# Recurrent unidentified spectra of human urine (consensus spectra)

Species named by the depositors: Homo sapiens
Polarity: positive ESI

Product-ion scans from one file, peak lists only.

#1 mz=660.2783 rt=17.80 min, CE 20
60.8940; 2 | 91.0772; 2 | 176.0710; 100 | 184.0977; 2 | 228.8884; 2 | 285.7388; 2 |
291.1711; 3 | 309.1819; 14 | 352.1035; 10 | 359.1606; 2 | 397.3541; 2 | 404.0236; 2 |
436.9557; 2 | 484.2451; 14

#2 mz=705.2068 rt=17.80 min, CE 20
83.9129; 7 | 110.0027; 6 | 179.9695; 7 | 385.1173; 38 | 393.2536; 6 | 403.1275; 100 |
423.2657; 7 | 445.1390; 12 | 459.1172; 15 | 471.1177; 15 | 514.5875; 7 | 524.5615; 7 |
561.1509; 10 | 587.3781; 6

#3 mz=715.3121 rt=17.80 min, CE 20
50.0782; 4 | 86.9149; 7 | 162.0516; 6 | 187.9886; 6 | 219.0386; 6 | 225.9938; 6 |
236.1445; 9 | 241.9924; 6 | 258.8386; 7 | 353.1407; 4 | 369.1526; 100 | 387.1501; 15 |
419.3658; 6 | 629.2003; 6

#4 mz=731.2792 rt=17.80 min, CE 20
146.0507; 4 | 385.1170; 50 | 403.0914; 7 | 403.1275; 100 | 421.1376; 4 | 426.1438; 4 |
445.1402; 9 | 459.1158; 4 | 459.1491; 4 | 471.1179; 23 | 543.1408; 6 | 555.2477; 95 |
561.1485; 17 | 731.2798; 9

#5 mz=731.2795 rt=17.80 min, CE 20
193.0783; 7 | 265.2935; 6 | 312.9131; 6 | 385.1176; 39 | 403.1274; 91 | 421.1390; 6 |
445.1380; 10 | 461.3566; 6 | 471.1167; 29 | 530.5013; 7 | 543.1368; 11 | 555.2476; 100 |
561.1488; 16 | 731.2814; 8

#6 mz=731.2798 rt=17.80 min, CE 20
178.2258; 7 | 385.1187; 10 | 403.1277; 100 | 421.1393; 6 | 426.1450; 6 | 444.1538; 6 |
445.1386; 7 | 447.1528; 3 | 459.1172; 5 | 471.1178; 19 | 543.1410; 9 | 555.2479; 84 |
561.1505; 17 | 731.2805; 4

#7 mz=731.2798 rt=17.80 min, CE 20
72.0213; 7 | 178.2141; 13 | 190.0181; 7 | 266.8373; 6 | 360.3513; 7 | 385.1172; 47 |
403.0939; 8 | 403.1278; 99 | 413.1102; 6 | 445.1397; 11 | 471.1178; 18 | 543.1392; 7 |
555.2476; 100 | 561.1498; 18

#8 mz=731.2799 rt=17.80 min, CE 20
57.9048; 3 | 344.6664; 3 | 385.1169; 51 | 403.0919; 4 | 403.1276; 100 | 421.1386; 6 |
445.1382; 6 | 459.1184; 4 | 471.1174; 27 | 489.1304; 4 | 543.1410; 6 | 555.2478; 92 |
561.1473; 15 | 731.2807; 6

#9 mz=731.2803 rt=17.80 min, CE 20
88.9075; 3 | 385.1177; 51 | 403.0921; 7 | 403.1282; 100 | 417.9460; 4 | 445.1395; 12 |
471.1186; 20 | 501.1274; 4 | 543.1389; 9 | 555.2487; 92 | 561.1497; 20 | 594.5920; 4 |
643.9431; 3 | 731.2811; 4

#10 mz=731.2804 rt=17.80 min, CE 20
189.1332; 5 | 224.1752; 6 | 385.1181; 36 | 403.1279; 100 | 445.1381; 9 | 471.1180; 20 |
489.1312; 6 | 501.1280; 6 | 526.2753; 5 | 543.1396; 6 | 555.2482; 88 | 561.1498; 12 |
618.2379; 6 | 731.2800; 7

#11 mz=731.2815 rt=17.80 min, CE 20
385.1180; 44 | 403.0905; 5 | 403.1281; 100 | 426.1428; 4 | 441.1060; 3 | 445.1392; 9 |
457.1414; 4 | 471.1188; 20 | 473.1342; 4 | 501.1274; 7 | 543.1383; 8 | 555.2488; 93 |
561.1508; 18 | 731.2807; 9

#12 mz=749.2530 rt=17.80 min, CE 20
207.1452; 4 | 245.0682; 4 | 286.7032; 3 | 318.2237; 3 | 385.0779; 3 | 403.0589; 4 |
403.0902; 100 | 421.0999; 6 | 437.8166; 3 | 495.0375; 3 | 516.2449; 2 | 643.6771; 2

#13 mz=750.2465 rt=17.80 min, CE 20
51.9643; 2 | 54.0419; 2 | 59.0439; 2 | 173.0980; 2 | 331.8652; 2 | 386.0802; 5 |
403.0913; 16 | 404.0889; 100 | 422.1014; 3 | 525.7667; 2 | 593.2455; 2 | 603.8783; 2 |
691.3699; 2 | 699.8748; 2

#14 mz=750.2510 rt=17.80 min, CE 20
84.9375; 1 | 120.0686; 2 | 178.2250; 5 | 198.1774; 2 | 226.7628; 2 | 288.0763; 3 |
344.0655; 2 | 386.0799; 2 | 403.0898; 18 | 404.0882; 100 | 422.0985; 3 | 513.8739; 2 |
570.1107; 2 | 583.8084; 2

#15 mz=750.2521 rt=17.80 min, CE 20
197.9224; 2 | 288.0767; 4 | 355.0050; 2 | 386.0786; 4 | 403.0912; 15 | 404.0889; 100 |
422.0989; 5 | 464.2470; 2 | 488.1480; 2 | 501.3085; 3 | 582.7225; 2 | 626.8122; 2 |
698.3123; 3 | 717.6501; 2

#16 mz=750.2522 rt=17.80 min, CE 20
114.0994; 3 | 288.0766; 5 | 331.7964; 3 | 357.9970; 3 | 378.2166; 3 | 383.8289; 3 |
385.1650; 3 | 403.0898; 11 | 404.0883; 100 | 422.0992; 3 | 440.9370; 3 | 490.0465; 3 |
575.1051; 3 | 691.4062; 3

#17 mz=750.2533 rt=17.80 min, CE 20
227.0578; 1 | 288.0776; 5 | 316.0725; 1 | 360.1010; 1 | 386.0770; 1 | 403.0908; 13 |
404.0889; 100 | 422.1006; 4 | 445.1139; 1

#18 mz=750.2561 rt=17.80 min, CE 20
65.8841; 2 | 129.9783; 2 | 228.9692; 2 | 238.8207; 2 | 251.0878; 2 | 281.7716; 2 |
288.0771; 4 | 300.0774; 2 | 328.0696; 3 | 403.0902; 12 | 404.0884; 100 | 422.0989; 3 |
576.9358; 2 | 628.9948; 2

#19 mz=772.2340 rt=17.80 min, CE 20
103.9120; 5 | 110.9794; 5 | 193.1203; 6 | 287.9636; 5 | 332.0529; 5 | 343.0473; 5 |
351.1412; 35 | 369.1521; 100 | 370.1557; 18 | 426.0699; 85 | 430.2307; 5 | 483.0854; 25 |
484.0889; 21 | 484.5090; 6

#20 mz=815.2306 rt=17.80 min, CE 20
225.9539; 7 | 280.0767; 7 | 293.0317; 13 | 311.0429; 9 | 321.2000; 6 | 335.0426; 28 |
365.0521; 9 | 403.0912; 20 | 409.0441; 9 | 451.0533; 31 | 469.0642; 100 | 487.0752; 8 |
612.9919; 7 | 744.3176; 7

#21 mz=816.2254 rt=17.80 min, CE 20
294.0314; 15 | 336.0413; 46 | 354.0527; 12 | 366.0528; 15 | 384.0862; 7 | 396.0641; 7 |
404.0897; 21 | 451.0561; 7 | 452.0527; 30 | 469.0658; 18 | 470.0637; 100 | 488.0733; 6 |
561.5067; 7 | 719.5737; 6

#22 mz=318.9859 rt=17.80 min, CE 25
177.0546; 2 | 195.0392; 5 | 221.0186; 4 | 224.0055; 3 | 236.0231; 3 | 239.0290; 100 |
240.0325; 8 | 252.8967; 3 | 254.0095; 2 | 255.0538; 3 | 255.8739; 5 | 269.0329; 4 |
273.0261; 3 | 303.1576; 4

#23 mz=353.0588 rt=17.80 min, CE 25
121.1013; 2 | 171.0804; 10 | 172.9520; 2 | 227.0152; 38 | 245.0258; 100 | 258.0217; 3 |
263.0363; 7 | 268.0416; 21 | 289.0159; 6 | 291.0542; 4 | 309.0649; 6 | 312.0308; 3 |
330.0399; 5 | 348.0472; 5

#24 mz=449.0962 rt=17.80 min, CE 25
179.0367; 4 | 181.0529; 8 | 197.0474; 9 | 209.0477; 19 | 227.0581; 48 | 245.0685; 10 |
273.1112; 5 | 273.1684; 4 | 287.0791; 9 | 299.0783; 4 | 357.0850; 5 | 385.0791; 8 |
403.0905; 100 | 407.1219; 4

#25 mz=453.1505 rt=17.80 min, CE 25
61.0397; 100 | 171.0802; 27 | 195.0806; 10 | 217.0853; 18 | 251.0197; 8 | 277.0234; 13 |
277.0499; 16 | 277.1405; 46 | 277.1773; 16 | 282.0886; 7 | 295.0247; 17 | 313.0362; 32 |
337.0366; 23 | 365.0292; 8

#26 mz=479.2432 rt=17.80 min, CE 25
126.0221; 7 | 147.1171; 4 | 175.1119; 4 | 180.1023; 9 | 193.1228; 19 | 295.1545; 6 |
303.0848; 12 | 303.1208; 4 | 303.1701; 9 | 318.1376; 11 | 353.2440; 5 | 354.2282; 47 |
420.1707; 5 | 479.2431; 100

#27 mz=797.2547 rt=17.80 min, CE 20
275.0592; 11 | 293.0700; 11 | 317.0699; 74 | 335.0804; 18 | 347.0807; 3 | 391.0704; 75 |
403.0901; 2 | 433.0809; 28 | 451.0915; 100

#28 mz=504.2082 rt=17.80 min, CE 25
71.8913; 5 | 114.0662; 6 | 151.8047; 4 | 191.1065; 12 | 194.2109; 5 | 219.1013; 9 |
219.1696; 3 | 282.0077; 8 | 293.1382; 100 | 310.0033; 9 | 311.1474; 4 | 372.1769; 5 |
459.0406; 4 | 463.1617; 6

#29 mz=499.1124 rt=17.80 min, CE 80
56.9649; 100 | 115.0067; 27 | 127.0065; 15 | 133.0168; 13 | 171.0327; 29 | 181.0534; 27 |
183.0327; 19 | 197.0484; 15 | 199.0643; 17 | 207.0691; 27 | 223.0639; 12 | 225.0797; 23 |
233.0846; 18 | 251.0950; 14

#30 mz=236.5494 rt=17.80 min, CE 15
98.9754; 7 | 116.9859; 7 | 170.9966; 7 | 171.0804; 100 | 172.0837; 11 | 172.9758; 17 |
185.0360; 9 | 189.0070; 6 | 190.9862; 31 | 194.0411; 8 | 217.0859; 9 | 225.0411; 9 |
232.9968; 14 | 234.0464; 7

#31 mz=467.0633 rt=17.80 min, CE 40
132.9579; 4 | 145.1010; 6 | 178.2269; 4 | 191.0153; 7 | 201.0359; 5 | 245.0258; 4 |
263.0366; 100 | 265.0520; 7 | 281.0473; 4 | 287.0361; 18 | 291.0313; 8 | 291.1568; 5 |
305.0471; 52 | 444.1443; 7

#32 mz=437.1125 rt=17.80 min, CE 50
56.9650; 8 | 133.0174; 14 | 151.0279; 6 | 233.0850; 46 | 235.1007; 6 | 251.0955; 100 |
253.1114; 10 | 256.1009; 6 | 263.0955; 14 | 274.1114; 12 | 275.0955; 15 | 293.1062; 8 |
297.1010; 7 | 321.1011; 7

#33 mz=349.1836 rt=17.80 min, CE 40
171.0801; 3 | 173.9719; 1 | 185.0126; 1 | 204.9161; 1 | 204.9550; 1 | 240.8716; 1 |
242.2054; 1 | 245.0486; 1 | 251.1189; 1 | 263.0592; 1 | 264.7027; 1 | 305.1574; 1 |
331.1531; 2 | 349.1831; 100

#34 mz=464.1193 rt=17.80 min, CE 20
96.1333; 3 | 235.1693; 4 | 246.0662; 4 | 253.1790; 3 | 277.0515; 3 | 288.0761; 12 |
300.0760; 6 | 316.0714; 5 | 330.0858; 3 | 344.0659; 4 | 360.0985; 3 | 404.0880; 100 |
405.0893; 12 | 422.0978; 4

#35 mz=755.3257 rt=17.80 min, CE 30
81.9931; 3 | 88.9221; 3 | 95.8672; 3 | 143.0392; 3 | 265.2556; 4 | 341.1503; 84 |
405.7050; 5 | 466.2347; 100 | 466.2738; 5 | 517.1826; 14 | 535.9693; 5 | 626.2333; 5 |
642.2675; 5 | 738.7598; 5

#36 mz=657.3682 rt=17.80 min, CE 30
58.9414; 3 | 83.0461; 4 | 121.9627; 2 | 138.0553; 5 | 159.0241; 4 | 193.0574; 4 |
288.3397; 2 | 308.9045; 2 | 426.7339; 4 | 545.4352; 4 | 551.3900; 4 | 623.4729; 4 |
640.9863; 3 | 657.3677; 100

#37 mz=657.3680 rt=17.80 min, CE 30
58.9517; 3 | 112.8475; 3 | 152.9420; 3 | 252.1590; 4 | 274.0934; 4 | 288.7018; 3 |
311.1171; 5 | 324.1982; 3 | 376.1773; 3 | 377.0907; 3 | 413.2125; 3 | 415.3356; 4 |
588.6800; 3 | 657.3676; 100

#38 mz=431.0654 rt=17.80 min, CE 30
142.9385; 34 | 144.9810; 21 | 162.9915; 16 | 186.9915; 10 | 255.1570; 15 | 273.0437; 15 |
291.0540; 100 | 301.0385; 8 | 309.0644; 81 | 315.0539; 36 | 333.0644; 92 | 343.0487; 88 |
351.0753; 9 | 371.0434; 8

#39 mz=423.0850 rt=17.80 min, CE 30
165.0548; 1 | 215.0261; 1 | 223.0967; 1 | 247.0524; 100 | 247.0923; 3

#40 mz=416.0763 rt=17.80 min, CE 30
167.9859; 17 | 173.9600; 18 | 185.9601; 19 | 185.9966; 47 | 187.0045; 39 | 222.0330; 28 |
224.0487; 51 | 240.0435; 32 | 240.1045; 41 | 241.0514; 100 | 241.9865; 48 | 242.0593; 31 |
259.0620; 22 | 283.0621; 17

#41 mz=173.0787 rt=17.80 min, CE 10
131.9301; 1 | 149.9407; 2 | 150.0144; 1 | 173.0787; 100

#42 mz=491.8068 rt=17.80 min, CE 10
185.1650; 6 | 213.1600; 14 | 299.0915; 1 | 327.2031; 5 | 385.7299; 5 | 386.2314; 2 |
412.2925; 1 | 431.1234; 1 | 440.2872; 7 | 442.2719; 1 | 445.1496; 6 | 483.2949; 2 |
486.3041; 3 | 491.8063; 100

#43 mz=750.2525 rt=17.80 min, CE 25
227.0582; 12 | 246.0665; 16 | 274.0615; 5 | 288.0773; 33 | 298.0608; 4 | 300.0772; 11 |
316.0724; 8 | 328.0722; 8 | 340.0721; 4 | 344.0674; 6 | 358.0830; 26 | 386.0781; 30 |
403.0906; 22 | 404.0893; 100

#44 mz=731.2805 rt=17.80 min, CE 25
227.0954; 3 | 281.1061; 4 | 297.1011; 4 | 325.0959; 6 | 349.0959; 3 | 367.1067; 4 |
385.1172; 42 | 403.1277; 100 | 421.1384; 5 | 445.1385; 4 | 459.1177; 3 | 471.1176; 11 |
555.2480; 23 | 561.1496; 3

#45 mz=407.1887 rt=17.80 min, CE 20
231.0638; 3 | 231.0993; 13 | 231.1351; 2 | 407.1886; 100

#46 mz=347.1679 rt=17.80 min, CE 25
135.1166; 1 | 153.1271; 1 | 235.1003; 1 | 261.0802; 1 | 279.0908; 4 | 297.1013; 1 |
347.1676; 100

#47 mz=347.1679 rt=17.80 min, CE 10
279.0904; 1 | 347.1676; 100

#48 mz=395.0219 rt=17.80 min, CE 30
218.9960; 10 | 233.0117; 17 | 234.9911; 5 | 235.9989; 5 | 237.0066; 48 | 251.0223; 55 |
254.0094; 11 | 255.0172; 33 | 269.0329; 100 | 270.0363; 8 | 287.0435; 33 | 292.0489; 9 |
330.9790; 10 | 348.9899; 5

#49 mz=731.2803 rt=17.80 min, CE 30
227.0953; 8 | 245.1060; 4 | 269.1060; 5 | 281.1060; 8 | 297.1009; 10 | 325.0958; 10 |
339.1114; 3 | 349.0959; 5 | 367.1064; 5 | 385.1170; 39 | 403.1275; 100 | 421.1382; 5 |
471.1175; 6 | 555.2478; 6

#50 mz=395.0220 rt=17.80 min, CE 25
218.9961; 8 | 233.0116; 13 | 237.0066; 52 | 251.0223; 56 | 255.0172; 65 | 269.0329; 100 |
270.0365; 7 | 273.0278; 11 | 274.0386; 8 | 287.0435; 34 | 292.0489; 25 | 312.9687; 9 |
330.9792; 29 | 348.9898; 34

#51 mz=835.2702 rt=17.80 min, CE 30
235.1001; 1 | 261.0795; 34 | 270.0848; 28 | 279.0902; 24 | 297.1010; 14 | 321.1005; 3 |
347.0804; 7 | 349.0958; 5 | 357.1009; 12 | 375.1110; 3 | 377.0907; 9 | 447.1839; 4 |
465.1948; 100 | 483.2053; 44

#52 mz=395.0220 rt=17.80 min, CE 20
237.0066; 31 | 251.0222; 27 | 255.0172; 56 | 269.0329; 43 | 273.0278; 11 | 274.0387; 13 |
287.0435; 13 | 292.0489; 42 | 310.0595; 9 | 312.9685; 9 | 330.9792; 43 | 348.9898; 100 |
367.0005; 17 | 372.0059; 16

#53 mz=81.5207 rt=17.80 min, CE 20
53.0386; 3 | 54.0340; 3 | 56.9649; 100 | 63.9423; 1 | 74.9755; 2 | 79.0180; 4 |
79.0544; 5

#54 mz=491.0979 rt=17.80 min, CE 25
187.0029; 52 | 205.0134; 30 | 214.9977; 64 | 233.0084; 100 | 247.0249; 13 | 275.0195; 35 |
333.0656; 17 | 334.0252; 57 | 343.0492; 55 | 346.0256; 15 | 371.0442; 52 | 374.0203; 12 |
403.1058; 16 | 450.0364; 14

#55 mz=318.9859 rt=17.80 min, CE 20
125.9351; 1 | 195.0388; 4 | 221.0182; 1 | 236.0230; 1 | 239.0288; 100 | 240.0322; 6 |
255.8748; 1 | 273.0262; 2 | 274.9960; 1 | 295.0785; 1 | 318.9859; 8

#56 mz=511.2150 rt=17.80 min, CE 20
178.2268; 2 | 511.2151; 100

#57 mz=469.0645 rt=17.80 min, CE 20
249.0425; 30 | 267.0531; 18 | 293.0321; 28 | 293.1363; 10 | 293.1728; 33 | 307.0481; 19 |
311.0428; 13 | 335.0428; 100 | 336.0504; 8 | 353.0534; 24 | 359.0432; 15 | 377.0533; 11 |
451.0546; 9 | 469.0653; 17

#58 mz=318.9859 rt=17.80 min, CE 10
199.0363; 1 | 239.0288; 34 | 240.0321; 2 | 255.8744; 2 | 274.9962; 2 | 277.0132; 1 |
277.8918; 1 | 278.0452; 2 | 278.8968; 1 | 295.0266; 1 | 295.0789; 1 | 295.9021; 3 |
297.0278; 1 | 318.9859; 100

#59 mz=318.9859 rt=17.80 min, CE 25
81.0325; 1 | 125.9350; 2 | 177.0539; 2 | 195.0388; 6 | 221.0181; 6 | 224.0051; 3 |
236.0228; 2 | 239.0287; 100 | 240.0323; 6 | 254.0330; 1 | 269.0330; 2 | 273.0261; 2 |
318.9860; 1

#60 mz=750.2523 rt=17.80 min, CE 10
386.0775; 5 | 403.0907; 11 | 404.0886; 100 | 422.0984; 3 | 574.2205; 12 | 580.1207; 8 |
750.2529; 9
